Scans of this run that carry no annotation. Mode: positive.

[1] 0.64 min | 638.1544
Mass: 185.0420 192.0394 193.0462 306.0432 355.0998
RelativeIntensity: 11 10 8 24 100

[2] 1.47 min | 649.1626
Mass: 98.9751 107.0490 116.9858 158.9963 177.0067 219.0176 233.0332 251.0426 275.0435 335.0638 353.0742 441.1069 483.1161
RelativeIntensity: 29 39 11 100 52 28 32 5 31 31 37 14 15

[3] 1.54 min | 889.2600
Mass: 107.0490 174.9912 193.0014 219.0175 237.0275 277.0221 295.0329 383.0642 441.1076 459.0813
RelativeIntensity: 31 6 16 35 16 40 44 100 13 7

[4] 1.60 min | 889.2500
Mass: 84.9597 107.0490 170.9962 174.9909 193.0015 201.0071 219.0173 237.0278 247.0130 277.0220 295.0328 383.0646 441.1087 459.0811 487.1102
RelativeIntensity: 4 32 5 7 19 6 35 22 6 45 47 100 12 13 11

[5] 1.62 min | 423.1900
Mass: 107.0490 108.0523 109.0547 110.0565
RelativeIntensity: 100 79 15 6

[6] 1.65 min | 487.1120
Mass: 84.9597 98.9754 107.0490 170.9961 174.9910 178.9860 189.0067 193.0016 201.0067 217.0018 219.0172 237.0276 239.0220 247.0119 277.0222 295.0326 383.0646 441.1045
RelativeIntensity: 9 7 100 10 7 8 7 28 6 7 58 34 7 7 55 54 51 12

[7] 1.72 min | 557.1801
Mass: 107.0489 137.0593 157.0470 173.0419 175.0745 289.0887 317.0842 557.1833
RelativeIntensity: 56 10 20 24 4 100 4 52

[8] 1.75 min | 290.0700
Mass: 91.0541 198.0081 290.0701
RelativeIntensity: 100 11 52

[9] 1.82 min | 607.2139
Mass: 301.1180 343.1277 383.1611 445.1605 607.2167
RelativeIntensity: 14 5 17 100 28

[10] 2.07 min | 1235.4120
Mass: 107.0490 245.0627 361.1102 629.2045
RelativeIntensity: 45 83 100 73

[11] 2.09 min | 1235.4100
Mass: 107.0490 245.0627 361.1103 629.2045
RelativeIntensity: 31 76 100 82

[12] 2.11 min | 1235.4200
Mass: 107.0490 245.0628 361.1101 629.2047
RelativeIntensity: 34 71 100 75

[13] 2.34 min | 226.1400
Mass: 91.0541 134.0729 162.0073
RelativeIntensity: 100 30 4

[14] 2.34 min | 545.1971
Mass: 188.0714 206.7701 239.0346 302.2681 383.2057 545.1931
RelativeIntensity: 5 5 6 5 33 100

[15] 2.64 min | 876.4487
Mass: 110.0714 111.0801 156.0769 654.3787 714.3948 876.4454
RelativeIntensity: 10 5 6 5 100 25

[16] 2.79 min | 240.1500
Mass: 91.0541 148.0886 240.1511
RelativeIntensity: 94 34 100

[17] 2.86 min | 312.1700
Mass: 91.0541 186.1488 220.1096 312.1715
RelativeIntensity: 78 6 31 100

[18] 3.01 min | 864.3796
Mass: 351.1407 683.3403 685.3548 804.3588 864.3802
RelativeIntensity: 19 12 100 8 27

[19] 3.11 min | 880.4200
Mass: 152.0316 169.8115 351.1406 543.2576 683.3400 718.5474 766.7314 768.3900 836.4282 880.4192
RelativeIntensity: 18 4 52 6 91 4 4 92 20 100

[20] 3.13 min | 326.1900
Mass: 91.0541 125.0151 200.1644 234.1254 326.1876
RelativeIntensity: 88 23 10 22 100

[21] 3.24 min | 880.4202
Mass: 152.0320 159.9884 176.0783 203.8824 351.1412 361.8188 471.8553 683.3388 768.3990 836.4219 880.4181
RelativeIntensity: 4 4 5 4 21 4 4 100 29 19 20

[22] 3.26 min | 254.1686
Mass: 91.0541 162.1041 254.1680
RelativeIntensity: 56 24 100

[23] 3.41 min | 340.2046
Mass: 91.0541 125.0151 214.1799 248.1407 340.2040
RelativeIntensity: 76 42 17 18 100

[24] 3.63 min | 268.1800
Mass: 91.0541 176.1198 268.1820
RelativeIntensity: 65 24 100

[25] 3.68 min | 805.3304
Mass: 110.9761 197.0471 213.0429 215.0586 219.0176 237.0275 341.0895 343.1271 367.1063 385.1173 415.1782 433.1883 441.1926 441.7281 459.2066 555.2628 699.3012 717.3160 745.3108 749.6526 759.2062 759.3279
RelativeIntensity: 6 10 12 26 94 100 38 5 21 7 23 7 22 6 7 6 35 67 75 6 6 87

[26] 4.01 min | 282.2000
Mass: 91.0541 190.1354 282.1975
RelativeIntensity: 58 27 100

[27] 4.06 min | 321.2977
Mass: 91.0541 92.0574 213.2403 228.2320 229.2352 321.2975
RelativeIntensity: 29 14 4 7 14 100

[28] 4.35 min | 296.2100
Mass: 91.0541 204.1510 296.2131
RelativeIntensity: 61 32 100

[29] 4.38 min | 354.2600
Mass: 91.0542 125.0154 210.2216 226.2158 228.2314 262.1939 318.2782 354.2565
RelativeIntensity: 63 6 3 11 11 9 13 100

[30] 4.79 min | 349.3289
Mass: 91.0541 92.0574 136.1120 157.9396 239.1886 241.2714 256.2631 257.2665 349.3289
RelativeIntensity: 30 14 1 1 1 2 6 16 100

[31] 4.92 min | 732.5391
Mass: 89.0597 115.0751 117.0910 175.1327 184.0730 282.2790 300.2878 318.2996
RelativeIntensity: 5 5 26 9 15 19 22 100

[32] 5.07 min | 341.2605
Mass: 91.0541 92.0574 210.2214 211.2247 249.1986 303.2867 341.2612
RelativeIntensity: 41 21 9 19 5 80 100

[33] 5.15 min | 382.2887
Mass: 91.0542 125.0151 211.2056 238.2523 254.2475 256.2627 290.2265 346.3105 382.2874
RelativeIntensity: 95 14 5 7 8 7 8 12 100

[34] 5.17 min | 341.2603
Mass: 91.0542 92.0575 94.0229 211.2254 213.2404 248.1949 249.1987 303.2874 341.2611
RelativeIntensity: 56 31 3 4 5 9 16 3 100

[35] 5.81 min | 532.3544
Mass: 163.1114 200.9101 263.0446 319.1078 375.1714 431.2321 487.2938 532.3542
RelativeIntensity: 5 5 10 40 100 31 10 10

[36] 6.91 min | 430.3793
Mass: 136.0879 164.0831 165.0908 166.0941 205.1224 430.3798
RelativeIntensity: 7 49 99 5 10 100

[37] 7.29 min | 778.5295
Mass: 86.0963 124.9998 146.9816 179.1428 184.0731 595.4673
RelativeIntensity: 19 5 13 5 100 7

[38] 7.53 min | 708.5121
Mass: 134.9816 327.0768 383.1404 439.2027 495.2650 551.3276 596.4732 607.3903 663.4530
RelativeIntensity: 6 12 26 46 100 50 7 51 35

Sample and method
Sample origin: Cucumis melo
MS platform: Q Exactive
Study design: Melon seeds were treated with Bacillus subtilis NCIB 3610 wild type or mutants in extracellular matrix components, and metabolites of 5-day radicles were profiled. The study asks how matrix components change the metabolism of the plant root, compared with untreated seeds.
Root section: inicio
Time: 5 days after seed treatment
Material: radicle section (root)
Extract: methanol
Study: Roots metabolome analysis bacteria
Repository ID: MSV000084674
